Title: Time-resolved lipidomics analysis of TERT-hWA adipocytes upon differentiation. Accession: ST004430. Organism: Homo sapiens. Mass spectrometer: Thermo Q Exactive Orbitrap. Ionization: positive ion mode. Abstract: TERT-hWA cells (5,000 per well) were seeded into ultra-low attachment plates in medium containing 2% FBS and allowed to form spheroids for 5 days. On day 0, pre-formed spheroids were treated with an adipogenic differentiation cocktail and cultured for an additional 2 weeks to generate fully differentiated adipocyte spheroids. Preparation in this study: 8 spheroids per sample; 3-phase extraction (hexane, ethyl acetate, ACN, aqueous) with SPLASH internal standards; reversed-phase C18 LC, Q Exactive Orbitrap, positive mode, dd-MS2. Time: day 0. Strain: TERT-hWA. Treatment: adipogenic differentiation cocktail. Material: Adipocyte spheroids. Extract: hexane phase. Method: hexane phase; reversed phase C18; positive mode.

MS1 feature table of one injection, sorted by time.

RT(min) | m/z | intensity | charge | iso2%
14.77 | 792.5933 | 1.3e5 | 1 | -
14.81 | 253.2163 | 4.3e4 | - | -
14.81 | 674.7759 | 3.9e4 | - | -
14.86 | 326.2543 | 4.2e4 | - | -
14.90 | 455.3142 | 4.5e4 | - | -
14.94 | 448.3507 | 3.9e4 | - | -
14.94 | 337.1627 | 3.5e4 | - | -
14.99 | 801.3067 | 6.8e4 | - | -
14.99 | 350.2179 | 4.4e4 | - | -
14.99 | 606.7882 | 4.1e4 | - | -
14.99 | 258.2069 | 4.0e4 | - | -
15.03 | 645.5440 | 1.5e5 | 1 | -
15.03 | 640.5889 | 8.5e4 | - | -
15.03 | 694.7197 | 7.4e4 | - | -
15.03 | 631.5552 | 6.5e4 | - | -
15.03 | 373.1397 | 4.2e4 | - | -
15.08 | 322.2229 | 4.2e4 | - | -
15.08 | 421.8891 | 4.1e4 | - | -
15.08 | 489.8770 | 3.8e4 | - | -
15.12 | 613.1842 | 5.0e4 | - | -
15.12 | 366.2644 | 3.9e4 | - | -
15.12 | 420.2601 | 3.9e4 | - | -
15.17 | 322.2957 | 3.6e4 | - | -
15.21 | 619.5284 | 2.0e5 | 1 | -
15.21 | 614.5731 | 8.3e4 | - | -
15.25 | 476.9055 | 4.3e4 | - | -
15.25 | 513.3721 | 4.1e4 | - | -
15.25 | 427.2464 | 4.1e4 | - | -
15.25 | 278.1318 | 4.0e4 | - | -
15.25 | 300.1139 | 4.0e4 | - | -
15.30 | 648.6304 | 1.6e5 | - | -
15.30 | 849.5466 | 1.3e5 | 1 | -
15.30 | 367.2273 | 1.1e5 | - | -
15.30 | 950.6668 | 7.4e4 | - | -
15.30 | 489.3948 | 6.4e4 | - | -
15.30 | 563.5240 | 5.1e4 | - | -
15.30 | 389.3465 | 4.7e4 | - | -
15.30 | 383.1690 | 4.2e4 | - | -
15.30 | 582.8632 | 3.5e4 | - | -
15.34 | 538.1652 | 4.5e4 | - | -
15.34 | 305.2523 | 4.2e4 | - | -
15.34 | 341.1946 | 3.8e4 | - | -
15.39 | 593.4343 | 1.3e5 | - | -
15.39 | 529.4627 | 5.8e4 | - | -
15.39 | 626.2128 | 5.3e4 | - | -
15.39 | 310.2232 | 4.7e4 | - | -
15.39 | 304.2123 | 4.2e4 | - | -
15.43 | 489.8768 | 4.2e4 | - | -
15.43 | 276.1811 | 4.1e4 | - | -
15.43 | 276.1195 | 3.9e4 | - | -
15.48 | 328.3214 | 3.4e4 | - | -
15.52 | 300.1811 | 4.8e4 | - | -
15.52 | 420.9686 | 4.5e4 | - | -
15.52 | 606.7878 | 4.1e4 | - | -
15.57 | 783.5337 | 1.9e5 | 1 | -
15.57 | 799.5075 | 1.1e5 | 1 | -
15.57 | 283.1756 | 3.9e4 | - | -
15.61 | 845.8011 | 4.0e4 | - | -
15.66 | 320.2436 | 4.2e4 | - | -
15.66 | 295.9429 | 3.9e4 | - | -
15.70 | 269.0746 | 5.9e4 | - | -
15.75 | 622.6146 | 1.5e5 | - | -
15.75 | 448.2916 | 4.8e4 | - | -
15.75 | 399.2005 | 3.8e4 | - | -
15.75 | 693.8375 | 3.7e4 | - | -
15.79 | 489.3949 | 1.4e5 | - | -
15.79 | 490.4015 | 9.8e4 | - | -
15.79 | 506.4216 | 6.7e4 | - | -
15.88 | 826.6570 | 1.4e5 | - | -
15.88 | 819.5551 | 1.1e5 | - | -
15.93 | 338.2692 | 3.7e4 | - | -
15.97 | 481.3321 | 1.4e5 | - | -
15.97 | 789.5802 | 1.2e5 | 1 | -
15.97 | 768.6506 | 7.8e4 | - | -
15.97 | 276.2174 | 5.3e4 | - | -
16.01 | 253.2163 | 4.1e4 | - | -
16.01 | 326.2544 | 4.1e4 | - | -
16.01 | 284.1861 | 3.7e4 | - | -
16.06 | 806.6095 | 9.3e4 | - | -
16.06 | 427.2463 | 4.2e4 | - | -
16.06 | 381.3414 | 4.1e4 | - | -
16.10 | 420.2602 | 4.4e4 | - | -
16.15 | 257.0999 | 4.5e4 | - | -
16.19 | 541.4512 | 4.6e4 | - | -
16.19 | 399.2504 | 4.6e4 | - | -
16.19 | 635.8803 | 4.6e4 | - | -
16.19 | 628.1945 | 4.4e4 | - | -
16.19 | 672.7786 | 4.4e4 | - | -
16.24 | 454.2935 | 8.5e4 | - | -
16.24 | 674.7754 | 3.9e4 | - | -
16.24 | 315.1498 | 3.6e4 | - | -
16.28 | 834.6417 | 1.2e5 | 1 | -
16.28 | 855.5702 | 8.2e4 | - | -
16.28 | 431.2387 | 4.1e4 | - | -
16.37 | 658.6122 | 5.3e4 | - | -
16.37 | 538.1643 | 4.8e4 | - | -
16.37 | 427.8473 | 4.7e4 | - | -
16.37 | 613.1842 | 4.1e4 | - | -
16.37 | 274.1887 | 3.9e4 | - | -
16.37 | 289.1416 | 3.5e4 | - | -
